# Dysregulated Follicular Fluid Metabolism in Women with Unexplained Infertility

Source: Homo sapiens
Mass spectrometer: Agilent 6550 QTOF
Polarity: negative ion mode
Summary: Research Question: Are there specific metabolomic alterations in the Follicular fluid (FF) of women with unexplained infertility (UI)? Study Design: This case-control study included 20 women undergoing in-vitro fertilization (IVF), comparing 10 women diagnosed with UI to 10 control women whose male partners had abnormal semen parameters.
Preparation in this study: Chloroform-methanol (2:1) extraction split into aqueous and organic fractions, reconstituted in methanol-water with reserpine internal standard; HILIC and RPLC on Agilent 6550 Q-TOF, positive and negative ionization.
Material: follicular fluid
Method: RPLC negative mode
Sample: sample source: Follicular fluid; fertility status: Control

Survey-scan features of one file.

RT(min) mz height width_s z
7.86 200.7997 1.9e3 76 -
7.86 473.2825 1.6e3 67 -
7.86 568.2711 1.4e3 27 -
7.86 572.2892 1.4e3 27 -
7.86 256.9772 1.3e3 59 -
7.86 203.7938 1.3e3 137 -
7.86 189.8626 1.2e3 37 -
7.93 413.2603 5.0e3 37 1
7.93 472.9931 4.1e3 243 -
7.93 464.9925 4.0e3 162 -
7.93 406.9867 3.8e3 97 -
7.93 484.9899 3.6e3 135 -
7.93 366.9790 3.5e3 40 -
7.93 458.9890 3.3e3 124 -
7.93 382.9891 3.2e3 127 -
7.93 309.1999 2.1e3 48 -
7.93 457.1671 1.9e3 41 -
7.93 130.9882 1.8e3 154 -
7.93 168.9868 1.1e3 113 -
7.93 233.8558 1.1e3 30 -
7.99 444.9892 4.2e3 112 -
7.99 442.9931 3.2e3 74 -
7.99 277.1379 2.4e3 62 -
7.99 453.1393 2.2e3 42 -
7.99 230.8764 1.7e3 108 -
7.99 250.9896 1.5e3 170 -
7.99 649.0004 1.5e3 53 -
8.05 412.9884 4.1e3 127 -
8.05 438.9894 3.9e3 113 -
8.05 428.9870 3.6e3 134 -
8.05 468.9977 3.5e3 100 -
8.05 378.9840 3.4e3 99 -
8.05 352.9852 3.1e3 179 -
8.05 437.2784 2.3e3 25 -
8.05 363.2440 2.2e3 40 -
8.05 294.9808 1.9e3 50 -
8.05 618.1777 1.8e3 25 -
8.05 507.2115 1.7e3 42 -
8.05 620.1733 1.6e3 25 -
8.05 428.2549 1.3e3 21 -
8.13 380.9838 5.1e3 73 -
8.13 392.9844 4.2e3 120 -
8.13 229.8758 4.1e3 161 -
8.13 452.9889 3.8e3 168 -
8.13 376.9858 3.2e3 161 -
8.13 570.2511 2.8e3 21 1
8.13 158.8418 2.8e3 421 -
8.13 230.9812 2.3e3 67 -
8.13 196.9796 1.2e3 29 -
8.21 450.9900 4.6e3 130 -
8.21 269.2057 4.5e3 72 -
8.21 227.1957 4.4e3 36 -
8.21 522.9939 4.2e3 139 -
8.21 490.9896 4.1e3 133 -
8.21 474.2529 4.0e3 32 1
8.21 482.9929 4.0e3 147 -
8.21 436.9886 3.9e3 102 -
8.21 516.9947 3.9e3 214 -
8.21 462.9898 3.8e3 75 -
8.21 422.9918 3.7e3 187 -
8.21 496.9958 3.5e3 172 -
8.21 478.9901 3.2e3 110 -
8.21 543.0004 3.2e3 78 -
8.21 659.0145 2.1e3 45 -
8.21 283.1301 1.8e3 36 -
8.21 274.9873 1.8e3 107 -
8.21 262.9896 1.7e3 51 -
8.21 295.1304 1.7e3 29 -
8.21 222.9915 1.7e3 120 -
8.28 456.9891 4.3e3 110 -
8.28 528.9970 4.0e3 208 -
8.28 488.9862 4.0e3 44 -
8.28 943.5623 3.8e3 20 -
8.28 434.9890 3.7e3 167 -
8.28 514.9986 3.6e3 183 -
8.28 424.9864 3.6e3 88 -
8.28 538.9959 3.5e3 202 -
8.28 596.2580 3.0e3 20 -
8.28 584.2664 2.2e3 29 -
8.28 232.9796 2.1e3 196 -
8.28 276.9860 2.1e3 186 -
8.28 236.9868 2.1e3 131 -
8.34 576.2732 5.3e3 27 -
8.34 554.9966 5.0e3 95 -
8.34 253.2113 5.0e3 55 -
8.34 569.0012 4.8e3 103 -
8.34 418.9869 4.8e3 105 -
8.34 416.9880 4.4e3 137 -
8.34 536.9981 4.2e3 168 -
8.34 597.0027 4.0e3 106 -
8.34 586.3040 4.0e3 31 -
8.34 534.9960 3.9e3 111 -
8.34 432.9908 3.8e3 150 -
8.34 492.9944 3.8e3 178 -
8.34 470.9906 3.7e3 148 -
8.34 545.0002 3.7e3 214 -
8.34 510.9933 3.6e3 117 -
8.34 494.9964 3.6e3 172 -
8.34 410.9879 3.6e3 133 -
8.34 520.9928 3.5e3 85 -
8.34 518.9935 3.4e3 92 -
8.34 524.9944 3.3e3 190 -
8.34 486.9898 3.3e3 66 -
8.34 571.0001 3.3e3 213 -
8.34 591.0014 3.2e3 195 -
8.34 576.9975 3.1e3 57 -
8.34 298.9863 2.5e3 43 -
8.34 244.9798 2.2e3 59 -
8.34 574.3161 2.2e3 20 -
8.34 241.2108 1.9e3 30 -
8.34 282.9807 1.9e3 44 -
8.34 224.9900 1.8e3 169 -
8.34 544.2658 1.8e3 17 -
8.42 325.2119 5.3e3 27 -
8.42 558.2272 4.8e3 20 1
8.42 430.9844 4.6e3 60 -
8.42 500.9916 4.0e3 113 -
8.42 583.0024 3.9e3 152 -
8.42 589.0011 3.8e3 181 -
8.42 448.9931 3.8e3 247 -
8.42 552.9980 3.6e3 160 -
8.42 442.9881 3.6e3 86 -
8.42 519.0015 3.6e3 91 -
8.42 404.9869 3.6e3 139 -
8.42 508.9948 3.6e3 211 -
8.42 526.9945 3.5e3 114 -
8.42 572.9999 3.5e3 192 -
8.42 502.9924 3.5e3 158 -
8.42 476.9945 3.4e3 160 -
8.42 993.5776 3.3e3 21 -
8.42 603.0002 3.2e3 140 -
8.42 514.9918 3.2e3 27 -
8.42 460.9900 3.1e3 115 -
8.42 577.0031 3.1e3 145 -
8.42 623.0058 2.9e3 63 -
8.42 635.0025 2.7e3 151 -
8.42 636.2466 2.7e3 22 -
8.42 957.5781 2.4e3 19 -
8.42 310.9867 2.0e3 72 -
8.42 258.9885 1.8e3 136 -
8.42 497.2866 1.6e3 29 -
8.42 719.0101 1.4e3 25 -
8.42 152.9924 1.4e3 43 -
8.42 212.9929 1.3e3 78 -
8.47 565.0009 5.2e3 112 -
8.47 616.2801 4.6e3 22 -
8.47 587.0004 4.5e3 114 -
8.47 480.9901 4.5e3 98 -
8.47 566.9973 4.2e3 175 -
8.47 468.9885 4.0e3 78 -
8.47 638.3184 4.0e3 36 -
8.47 540.9963 3.9e3 69 -
8.47 454.9884 3.9e3 86 -
8.47 546.9985 3.8e3 133 -
8.47 331.2182 3.7e3 24 -
8.47 551.0023 3.7e3 82 -
8.47 619.0010 3.7e3 42 -
8.47 506.9947 3.7e3 222 -
8.47 579.0015 3.6e3 153 -
8.47 512.9968 3.6e3 176 -
8.47 558.9998 3.5e3 127 -
8.47 584.9981 3.4e3 137 -
8.47 625.0044 3.2e3 120 -
8.47 607.0022 3.1e3 181 -
8.47 617.0014 3.1e3 142 -
8.47 575.0003 3.1e3 150 -
8.47 639.0050 2.9e3 145 -
8.47 556.9978 2.9e3 148 -
8.47 280.9859 2.3e3 91 -
8.47 364.9884 2.1e3 42 -
8.47 146.9830 1.8e3 161 -
8.55 487.3136 4.2e3 27 -
8.55 601.0036 4.2e3 161 -
8.55 488.9918 3.9e3 146 -
8.55 333.1095 3.7e3 50 -
8.55 605.0012 3.6e3 189 -
8.55 657.0070 3.3e3 171 -
8.55 593.0017 3.1e3 125 -
8.55 613.0034 3.1e3 185 -
8.55 641.0068 3.0e3 125 -
8.55 950.6293 2.6e3 19 -
8.55 662.3173 2.3e3 22 -
8.55 411.2465 2.3e3 23 -
8.55 140.9914 1.8e3 143 -
8.55 656.3040 1.7e3 17 -
8.55 840.4728 1.7e3 19 -
8.55 268.9871 1.7e3 36 -
8.55 405.2565 1.4e3 19 -
8.59 395.2520 5.4e3 39 -
8.59 561.3211 5.3e3 36 -
8.59 441.2563 4.0e3 39 -
8.59 532.9972 3.9e3 160 -
8.59 615.0039 3.5e3 120 -
8.59 343.2212 3.4e3 43 -
8.59 790.5479 3.2e3 23 -
8.59 611.0045 3.2e3 132 -
8.59 653.0057 2.7e3 113 -
8.59 667.0124 2.5e3 56 -
8.59 960.5842 2.0e3 22 -
8.59 234.9924 1.4e3 58 -
